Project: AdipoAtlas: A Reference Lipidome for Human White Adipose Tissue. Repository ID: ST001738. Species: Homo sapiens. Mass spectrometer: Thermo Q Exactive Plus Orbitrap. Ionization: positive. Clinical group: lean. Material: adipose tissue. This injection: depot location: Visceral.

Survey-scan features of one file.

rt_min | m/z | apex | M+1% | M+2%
5.60 | 166.054 | 3.4e5 | - | -
5.60 | 805.033 | 2.6e5 | - | -
5.60 | 746.435 | 2.6e5 | 79 | -
5.60 | 194.118 | 2.4e5 | - | -
5.61 | 267.171 | 5.1e5 | - | -
5.62 | 464.314 | 1.1e6 | 27 | -
5.62 | 214.084 | 4.6e5 | - | -
5.65 | 399.358 | 1.5e6 | 24 | -
5.67 | 742.483 | 1.1e6 | - | -
5.68 | 303.105 | 1.0e6 | 12 | -
5.69 | 741.981 | 2.5e6 | - | -
5.69 | 438.298 | 2.1e6 | - | -
5.69 | 298.150 | 1.5e6 | 12 | -
5.69 | 661.528 | 3.2e5 | - | -
5.69 | 165.114 | 3.2e5 | - | -
5.72 | 158.154 | 1.7e6 | - | -
5.72 | 439.302 | 5.0e5 | - | -
5.74 | 446.292 | 3.1e5 | - | -
5.74 | 175.985 | 2.9e6 | - | -
5.74 | 421.260 | 8.9e5 | 30 | -
5.74 | 214.085 | 3.5e5 | - | -
5.75 | 445.289 | 2.6e6 | 40 | -
5.75 | 158.081 | 2.5e5 | - | -
5.77 | 214.085 | 5.3e5 | - | -
5.77 | 232.120 | 3.6e5 | - | -
5.78 | 777.508 | 1.0e6 | - | -
5.78 | 813.537 | 2.9e5 | - | -
5.79 | 524.685 | 2.7e5 | - | -
5.79 | 614.884 | 2.5e5 | 42 | -
5.80 | 393.309 | 4.3e5 | - | -
5.80 | 443.273 | 2.9e5 | 51 | -
5.81 | 202.180 | 3.4e5 | - | -
5.81 | 530.325 | 2.3e5 | - | -
5.82 | 194.054 | 9.7e5 | 11 | 95
5.82 | 214.085 | 4.6e5 | - | -
5.82 | 526.294 | 3.7e5 | 34 | -
5.82 | 614.383 | 3.4e5 | 31 | -
5.83 | 488.302 | 4.4e5 | - | -
5.84 | 216.097 | 3.8e5 | - | -
5.85 | 163.098 | 3.3e5 | - | -
